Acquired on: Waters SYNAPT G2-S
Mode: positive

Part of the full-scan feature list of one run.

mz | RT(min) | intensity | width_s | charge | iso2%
402.2843 | 5.78 | 1.2e3 | 33 | - | -
250.1926 | 5.78 | 8.9e2 | 33 | - | -
120.0813 | 5.84 | 4.9e3 | 24 | - | -
414.1510 | 5.84 | 3.0e3 | 29 | 1 | -
561.2784 | 5.84 | 2.6e3 | 24 | - | -
322.2116 | 5.84 | 2.0e3 | 76 | - | -
166.0865 | 5.84 | 1.8e3 | 17 | - | -
406.3781 | 5.84 | 1.5e3 | 55 | - | -
327.1986 | 5.84 | 1.3e3 | 58 | - | -
346.3103 | 5.84 | 1.3e3 | 122 | - | -
659.4097 | 5.84 | 1.1e3 | 26 | - | -
222.1694 | 5.84 | 1.1e3 | 96 | - | -
170.1294 | 5.84 | 1.0e3 | 41 | - | -
159.1170 | 5.84 | 8.8e2 | 33 | - | -
149.0239 | 5.84 | 8.4e2 | 41 | - | -
595.2822 | 5.92 | 7.2e3 | 16 | - | -
335.0670 | 5.92 | 5.8e3 | 16 | 1 | -
271.0740 | 5.92 | 5.1e3 | 16 | - | -
295.0741 | 5.92 | 4.6e3 | 16 | - | -
166.0322 | 5.92 | 3.7e3 | 16 | - | -
337.2726 | 5.92 | 3.4e3 | 33 | - | -
199.1078 | 5.92 | 3.2e3 | 16 | - | -
649.2121 | 5.92 | 3.1e3 | 16 | - | -
125.0714 | 5.92 | 3.1e3 | 21 | - | -
181.0974 | 5.92 | 3.0e3 | 21 | - | -
102.0917 | 5.92 | 2.8e3 | 16 | - | -
225.0692 | 5.92 | 2.6e3 | 16 | - | -
579.2901 | 5.92 | 2.6e3 | 50 | - | -
309.2171 | 5.92 | 2.6e3 | 71 | - | -
633.2384 | 5.92 | 2.6e3 | 16 | - | -
137.0711 | 5.92 | 2.1e3 | 24 | - | -
161.1074 | 5.92 | 1.8e3 | 17 | - | -
174.1490 | 5.92 | 1.7e3 | 21 | - | -
393.2403 | 5.92 | 1.7e3 | 34 | - | -
374.2762 | 5.92 | 1.6e3 | 34 | - | -
304.1745 | 5.92 | 1.5e3 | 29 | - | -
187.1455 | 5.92 | 1.2e3 | 67 | - | -
149.0601 | 5.92 | 1.2e3 | 17 | - | -
139.0870 | 5.92 | 1.1e3 | 16 | - | -
626.3638 | 5.92 | 1.1e3 | 34 | - | -
372.2362 | 5.92 | 1.0e3 | 33 | - | -
111.0923 | 5.92 | 9.9e2 | 58 | - | -
647.3364 | 5.92 | 8.5e2 | 29 | - | -
570.2470 | 5.92 | 8.2e2 | 21 | - | -
652.4058 | 5.92 | 6.4e2 | 17 | - | -
516.2458 | 5.98 | 3.8e3 | 26 | - | -
560.2716 | 5.98 | 3.4e3 | 26 | - | -
692.3493 | 5.98 | 2.2e3 | 17 | - | -
648.3212 | 5.98 | 1.9e3 | 41 | - | -
686.2740 | 5.98 | 1.4e3 | 43 | - | -
144.1023 | 5.98 | 1.0e3 | 24 | - | -
835.2505 | 5.98 | 1.0e3 | 41 | - | -
368.4266 | 5.98 | 7.4e2 | 43 | - | -
164.0567 | 6.04 | 6.2e3 | 16 | - | -
384.1686 | 6.04 | 4.5e3 | 21 | - | -
472.2210 | 6.04 | 3.7e3 | 16 | - | -
422.1252 | 6.04 | 3.5e3 | 21 | - | -
428.1933 | 6.04 | 3.4e3 | 24 | - | -
510.1763 | 6.04 | 2.4e3 | 16 | - | -
466.1486 | 6.04 | 2.1e3 | 21 | - | -
554.2036 | 6.04 | 2.0e3 | 17 | - | -
406.1497 | 6.04 | 1.4e3 | 16 | - | -
182.1906 | 6.04 | 1.3e3 | 58 | - | -
598.3347 | 6.04 | 1.3e3 | 29 | - | -
340.1422 | 6.04 | 9.0e2 | 16 | - | -
114.8936 | 6.04 | 5.9e2 | 17 | - | -
246.1233 | 6.12 | 5.7e3 | 17 | - | -
420.1342 | 6.12 | 5.5e3 | 24 | - | -
460.2505 | 6.12 | 4.0e3 | 25 | - | -
118.0868 | 6.12 | 3.9e3 | 63 | - | -
404.1600 | 6.12 | 3.4e3 | 29 | - | -
266.1384 | 6.12 | 3.3e3 | 21 | - | -
441.2151 | 6.12 | 2.8e3 | 24 | - | -
217.1044 | 6.12 | 1.8e3 | 82 | - | -
761.2090 | 6.12 | 1.6e3 | 34 | - | -
112.8962 | 6.12 | 9.7e2 | 21 | - | -
371.2564 | 6.12 | 8.9e2 | 34 | - | -
310.2191 | 6.12 | 8.0e2 | 24 | - | -
385.2727 | 6.18 | 4.3e3 | 25 | 1 | -
358.1690 | 6.18 | 3.4e3 | 17 | - | -
551.3062 | 6.18 | 3.3e3 | 42 | - | -
141.0665 | 6.18 | 2.7e3 | 12 | - | -
231.0872 | 6.18 | 2.5e3 | 17 | - | -
479.1725 | 6.18 | 2.2e3 | 25 | - | -
440.1160 | 6.18 | 2.1e3 | 21 | - | -
625.3605 | 6.18 | 1.9e3 | 17 | - | -
127.1232 | 6.18 | 1.8e3 | 24 | - | -
129.0553 | 6.18 | 1.6e3 | 17 | - | -
180.1496 | 6.18 | 1.3e3 | 21 | - | -
397.2271 | 6.18 | 1.3e3 | 33 | - | -
352.2051 | 6.18 | 1.1e3 | 38 | - | -
211.1447 | 6.18 | 1.0e3 | 75 | - | -
573.3002 | 6.18 | 7.6e2 | 38 | - | -
528.2710 | 6.26 | 6.8e3 | 22 | - | -
584.2371 | 6.26 | 5.3e3 | 17 | - | -
608.2337 | 6.26 | 5.1e3 | 25 | 1 | -
552.2703 | 6.26 | 5.0e3 | 17 | 1 | -
564.2685 | 6.26 | 4.8e3 | 17 | 1 | -
152.0571 | 6.26 | 4.6e3 | 17 | - | -
568.2628 | 6.26 | 4.4e3 | 17 | - | -
592.2624 | 6.26 | 3.9e3 | 17 | - | -
106.0500 | 6.26 | 3.8e3 | 21 | - | -
441.2368 | 6.26 | 2.4e3 | 17 | - | -
465.2379 | 6.26 | 1.6e3 | 17 | - | -
311.2367 | 6.26 | 1.4e3 | 24 | - | -
525.3720 | 6.26 | 9.3e2 | 38 | - | -
146.1180 | 6.26 | 8.8e2 | 20 | - | -
705.1285 | 6.26 | 8.6e2 | 17 | - | -
269.2263 | 6.32 | 5.7e3 | 20 | - | -
681.2395 | 6.32 | 3.5e3 | 20 | - | -
544.2650 | 6.32 | 3.4e3 | 13 | - | -
287.2364 | 6.32 | 3.2e3 | 20 | - | -
421.2696 | 6.32 | 2.4e3 | 24 | - | -
335.0716 | 6.32 | 2.2e3 | 24 | - | -
627.2922 | 6.32 | 2.2e3 | 17 | - | -
135.0668 | 6.32 | 2.1e3 | 16 | - | -
137.3208 | 6.32 | 1.7e3 | 21 | - | -
138.0931 | 6.32 | 6.0e2 | 29 | - | -
563.2965 | 6.40 | 5.1e3 | 17 | - | -
235.0139 | 6.40 | 3.9e3 | 25 | - | -
498.2812 | 6.40 | 3.7e3 | 16 | 1 | -
637.2736 | 6.40 | 3.5e3 | 16 | - | -
635.1343 | 6.40 | 3.3e3 | 16 | - | -
327.1406 | 6.40 | 3.0e3 | 20 | - | -
619.0861 | 6.40 | 2.9e3 | 16 | - | -
575.1223 | 6.40 | 2.9e3 | 16 | - | -
581.1312 | 6.40 | 2.0e3 | 16 | - | -
137.3531 | 6.40 | 2.0e3 | 24 | - | -
601.2748 | 6.40 | 1.7e3 | 21 | - | -
537.1650 | 6.40 | 1.7e3 | 17 | - | -
633.3554 | 6.40 | 1.6e3 | 24 | - | -
367.0546 | 6.40 | 1.5e3 | 21 | - | -
585.2742 | 6.40 | 1.3e3 | 34 | - | -
429.3181 | 6.40 | 1.1e3 | 20 | - | -
780.1479 | 6.40 | 7.5e2 | 20 | - | -
244.1546 | 6.46 | 3.6e3 | 25 | - | -
313.0514 | 6.46 | 3.3e3 | 42 | - | -
633.2404 | 6.46 | 3.0e3 | 12 | - | -
412.2836 | 6.46 | 2.0e3 | 25 | - | -
225.1596 | 6.46 | 1.4e3 | 55 | - | -
599.2659 | 6.52 | 3.5e3 | 16 | - | -
301.0934 | 6.52 | 3.3e3 | 21 | - | -
118.0869 | 6.52 | 3.2e3 | 21 | - | -
622.3600 | 6.52 | 2.9e3 | 16 | - | -
687.3181 | 6.52 | 2.6e3 | 21 | - | -
290.1960 | 6.52 | 2.4e3 | 16 | - | -
398.1743 | 6.52 | 2.2e3 | 21 | - | -
666.3864 | 6.52 | 2.0e3 | 21 | - | -
710.4115 | 6.52 | 1.9e3 | 21 | - | -
328.1746 | 6.52 | 1.8e3 | 12 | - | -
731.3377 | 6.52 | 1.7e3 | 24 | - | -
754.4391 | 6.52 | 1.5e3 | 16 | - | -
775.3679 | 6.52 | 1.5e3 | 21 | - | -
216.1132 | 6.52 | 1.4e3 | 24 | - | -
255.1121 | 6.52 | 1.1e3 | 24 | - | -
819.3947 | 6.52 | 1.1e3 | 29 | - | -
277.1042 | 6.52 | 8.5e2 | 38 | - | -
225.1239 | 6.52 | 7.9e2 | 16 | - | -
511.2135 | 6.60 | 6.5e3 | 17 | - | -
555.2428 | 6.60 | 5.7e3 | 24 | - | -
534.3084 | 6.60 | 3.7e3 | 24 | - | -
721.5045 | 6.60 | 3.3e3 | 29 | - | -
578.3371 | 6.60 | 3.2e3 | 24 | - | -
490.2835 | 6.60 | 2.8e3 | 26 | - | -
354.1836 | 6.60 | 2.7e3 | 21 | - | -
301.1181 | 6.60 | 2.2e3 | 21 | - | -
229.1552 | 6.60 | 2.1e3 | 26 | - | -
663.4510 | 6.60 | 1.9e3 | 29 | 1 | -
751.2304 | 6.60 | 1.5e3 | 21 | - | -
731.3471 | 6.60 | 1.3e3 | 26 | - | -
806.5588 | 6.60 | 1.2e3 | 46 | - | -
177.1120 | 6.60 | 1.0e3 | 26 | - | -
209.1309 | 6.60 | 9.8e2 | 29 | - | -
759.5692 | 6.60 | 6.2e2 | 103 | - | -
520.2685 | 6.66 | 6.1e3 | 22 | - | -
149.0598 | 6.66 | 3.9e3 | 17 | - | -
407.1879 | 6.66 | 3.4e3 | 12 | - | -
639.1927 | 6.66 | 3.2e3 | 12 | - | -
645.3303 | 6.66 | 2.6e3 | 21 | - | -
641.1905 | 6.66 | 1.9e3 | 12 | - | -
456.3301 | 6.66 | 1.6e3 | 24 | - | -
453.2102 | 6.66 | 1.5e3 | 29 | - | -
133.0860 | 6.66 | 1.5e3 | 33 | - | -
103.0393 | 6.66 | 8.0e2 | 38 | - | -
319.1361 | 6.75 | 6.7e3 | 13 | - | -
191.0851 | 6.75 | 6.3e3 | 13 | - | -
363.1619 | 6.75 | 5.1e3 | 17 | - | -
694.1465 | 6.75 | 4.9e3 | 22 | - | -
204.0333 | 6.75 | 4.7e3 | 17 | - | -
264.0544 | 6.75 | 4.6e3 | 17 | - | -
241.9977 | 6.75 | 4.3e3 | 17 | - | -
210.0504 | 6.75 | 4.0e3 | 17 | - | -
226.0242 | 6.75 | 3.1e3 | 17 | - | -
131.0499 | 6.75 | 2.9e3 | 17 | - | -
126.0243 | 6.75 | 2.7e3 | 24 | - | -
162.0411 | 6.75 | 2.3e3 | 17 | - | -
597.3296 | 6.75 | 2.3e3 | 24 | - | -
230.0953 | 6.75 | 2.0e3 | 38 | - | -
201.0493 | 6.75 | 1.5e3 | 17 | - | -
458.3461 | 6.75 | 1.2e3 | 24 | - | -
